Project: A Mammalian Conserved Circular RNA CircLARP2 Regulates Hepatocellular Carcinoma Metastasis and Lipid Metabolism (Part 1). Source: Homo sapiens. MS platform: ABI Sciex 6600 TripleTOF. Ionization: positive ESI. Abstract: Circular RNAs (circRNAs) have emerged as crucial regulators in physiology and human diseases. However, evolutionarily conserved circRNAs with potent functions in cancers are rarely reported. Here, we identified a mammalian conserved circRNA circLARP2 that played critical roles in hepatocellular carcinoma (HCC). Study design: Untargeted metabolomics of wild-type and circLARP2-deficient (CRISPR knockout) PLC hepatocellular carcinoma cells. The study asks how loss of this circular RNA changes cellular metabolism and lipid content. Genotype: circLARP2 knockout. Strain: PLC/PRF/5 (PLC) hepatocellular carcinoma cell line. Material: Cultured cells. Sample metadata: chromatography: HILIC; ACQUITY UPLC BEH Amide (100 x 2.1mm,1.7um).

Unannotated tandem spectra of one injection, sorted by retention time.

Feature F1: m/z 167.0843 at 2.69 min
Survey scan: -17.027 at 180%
n	M/Z	I %
1	149.0622	50
2	125.0770	50
3	122.0653	50
4	94.0724	100
5	94.0602	50
6	81.0493	50
7	77.0392	50
8	67.0547	100
9	57.0314	50
10	53.0394	100
11	43.0194	50

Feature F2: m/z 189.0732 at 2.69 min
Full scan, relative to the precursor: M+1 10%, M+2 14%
n	M/Z	I %
1	143.0607	50
2	107.0511	100
3	71.0513	50

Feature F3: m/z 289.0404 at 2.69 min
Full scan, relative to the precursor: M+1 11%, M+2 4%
n	M/Z	I %
1	154.0355	50
2	136.0509	50
3	116.0477	50
4	112.0396	50
5	87.9799	100

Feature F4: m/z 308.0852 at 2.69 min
n	M/Z	I %
1	176.0605	100
2	176.0400	100

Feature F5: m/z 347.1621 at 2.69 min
n	M/Z	I %
1	244.1665	33
2	244.1490	100
3	212.1093	33
4	195.0780	33
5	189.0315	33
6	169.0611	33
7	154.1174	33
8	116.0159	33
9	87.9759	33
10	86.9862	33

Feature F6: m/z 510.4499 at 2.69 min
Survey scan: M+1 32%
n	M/Z	I %
1	492.3231	33
2	369.2936	33
3	184.0836	100
4	184.0645	67
5	104.1042	33
6	85.0250	33
7	60.0786	33

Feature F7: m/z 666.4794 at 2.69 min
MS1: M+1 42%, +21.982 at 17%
n	M/Z	I %
1	666.4879	100
2	644.3817	15
3	542.4788	45
4	542.4460	15
5	184.0683	30
6	146.9798	15
7	133.0907	15

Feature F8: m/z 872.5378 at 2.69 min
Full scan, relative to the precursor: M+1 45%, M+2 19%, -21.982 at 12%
n	M/Z	I %
1	872.5401	100
2	855.5511	8
3	855.5101	30
4	855.4484	8
5	833.6499	8
6	814.6295	8
7	221.1408	8
8	133.0809	15

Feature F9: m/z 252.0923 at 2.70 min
n	M/Z	I %
1	252.0884	11
2	237.0694	100
3	207.0925	50
4	193.0813	6
5	191.0695	6
6	174.1082	23
7	165.0509	17
8	159.0868	29
9	148.0123	6
10	132.0632	6
11	131.0655	6
12	113.0399	11
13	101.0529	6
14	59.0461	6

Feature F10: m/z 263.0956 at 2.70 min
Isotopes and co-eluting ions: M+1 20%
n	M/Z	I %
1	232.0764	100
2	232.0635	33
3	222.0549	33
4	221.1241	33
5	200.0951	33
6	199.1044	33
7	199.0866	33
8	172.0782	33
9	149.0965	67
10	147.0821	33
11	115.0176	33

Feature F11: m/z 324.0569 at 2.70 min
n	M/Z	I %
1	264.1662	100
2	264.1502	100
3	221.1533	100
4	192.0731	100
5	87.0478	100
6	46.0631	100

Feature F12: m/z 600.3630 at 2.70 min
n	M/Z	I %
1	600.3713	52
2	541.3077	17
3	541.2913	17
4	415.2575	17
5	262.0623	17
6	186.0794	35
7	185.0725	35
8	184.0798	100
9	184.0683	52
10	177.1044	17
11	146.9798	17
12	133.0955	17
13	89.0627	17

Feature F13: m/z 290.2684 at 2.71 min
n	M/Z	I %
1	246.2351	33
2	242.2339	33
3	150.1296	33
4	150.1107	100
5	135.0808	33
6	132.1037	100
7	124.0827	33
8	118.0836	33
9	88.0709	67

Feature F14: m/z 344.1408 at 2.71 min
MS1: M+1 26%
n	M/Z	I %
1	266.1594	32
2	252.1600	16
3	252.1377	16
4	252.0864	100
5	241.2245	32
6	240.2368	16
7	237.0717	48
8	225.1460	8
9	207.0927	16
10	184.1772	8
11	174.1157	16
12	159.0852	8
13	133.0843	8
14	89.0587	16
15	85.0328	16
16	85.0237	8
17	83.0541	8
18	60.0753	8

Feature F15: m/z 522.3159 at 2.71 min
n	M/Z	I %
1	504.3629	8
2	504.3250	11
3	426.3469	8
4	184.0704	100
5	125.0048	8
6	104.1014	56

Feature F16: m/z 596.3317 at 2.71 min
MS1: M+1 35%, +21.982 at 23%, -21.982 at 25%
n	M/Z	I %
1	596.3259	16
2	537.2649	6
3	184.0723	100
4	124.9985	5

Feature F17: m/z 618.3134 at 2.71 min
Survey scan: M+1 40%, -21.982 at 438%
n	M/Z	I %
1	618.3082	100
2	560.3302	25
3	559.2762	25
4	559.2264	100
5	435.2425	50
6	184.0742	50

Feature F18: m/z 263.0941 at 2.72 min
n	M/Z	I %
1	245.0854	100
2	233.0773	25
3	232.0979	50
4	232.0744	100
5	231.0565	25
6	222.0572	25
7	200.1072	50
8	199.0907	75
9	149.0811	50
10	147.0805	25
11	147.0600	25
12	115.0177	50
13	86.9863	25

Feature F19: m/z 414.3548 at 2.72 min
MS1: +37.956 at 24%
n	M/Z	I %
1	414.3505	60
2	258.0899	20
3	114.0672	20
4	85.0263	100

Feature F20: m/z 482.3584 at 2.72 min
n	M/Z	I %
1	341.2682	67
2	341.2501	100
3	283.1674	33
4	184.0761	100
5	184.0647	67
6	133.0859	67
7	133.0778	67
8	104.1086	100
9	85.0302	33
10	45.0314	33

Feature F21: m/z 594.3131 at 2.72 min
n	M/Z	I %
1	594.3202	100
2	535.2603	35
3	535.2278	35
4	489.2415	24
5	489.2135	12
6	411.2756	24
7	411.2499	24
8	411.2271	12
9	184.0723	47
10	146.9765	35
11	104.1086	12

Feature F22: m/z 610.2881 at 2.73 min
n	M/Z	I %
1	551.2531	20
2	551.2300	60
3	551.2101	80
4	551.1904	60
5	415.0402	60
6	355.0965	20
7	355.0727	100
8	281.0480	20
9	221.0950	20
10	221.0782	20
11	184.0685	40
12	162.9617	20
13	147.0600	20
14	86.1013	40

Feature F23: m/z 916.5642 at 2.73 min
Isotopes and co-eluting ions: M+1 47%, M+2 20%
n	M/Z	I %
1	916.5669	100
2	913.6508	7
3	899.5571	36
4	899.5276	29
5	899.4938	15
6	899.4517	7
7	711.5121	7
8	617.3477	7
9	441.2760	7
10	133.0859	7
11	89.0587	7

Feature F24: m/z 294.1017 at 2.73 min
n	M/Z	I %
1	162.0786	25
2	162.0661	25
3	136.0642	100
4	115.0795	25
5	113.0355	25
6	59.0581	25

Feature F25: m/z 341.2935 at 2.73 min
n	M/Z	I %
1	341.2970	100
2	268.2130	57
3	268.1946	14
4	247.0473	14
5	229.0446	14
6	152.0625	14
7	114.0628	42
8	96.9191	14

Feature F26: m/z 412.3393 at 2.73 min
n	M/Z	I %
1	412.3452	100
2	353.2719	25
3	85.0264	100

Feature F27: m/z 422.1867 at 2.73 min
n	M/Z	I %
1	309.1334	19
2	309.1186	19
3	263.1147	10
4	177.0915	10
5	174.0639	19
6	174.0565	29
7	146.0564	10
8	114.0658	100

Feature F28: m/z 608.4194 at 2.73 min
n	M/Z	I %
1	572.3155	12
2	549.2097	6
3	184.0686	100
4	104.1044	6

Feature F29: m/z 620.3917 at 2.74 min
n	M/Z	I %
1	620.3858	60
2	562.3381	8
3	562.3148	8
4	561.2422	17
5	479.3430	8
6	434.2143	8
7	395.1645	8
8	395.1450	8
9	388.1869	8
10	304.0843	8
11	279.1103	8
12	184.0648	100
13	146.9936	8
14	146.9766	8

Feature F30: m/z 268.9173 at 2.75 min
n	M/Z	I %
1	137.0643	100
2	136.0609	73
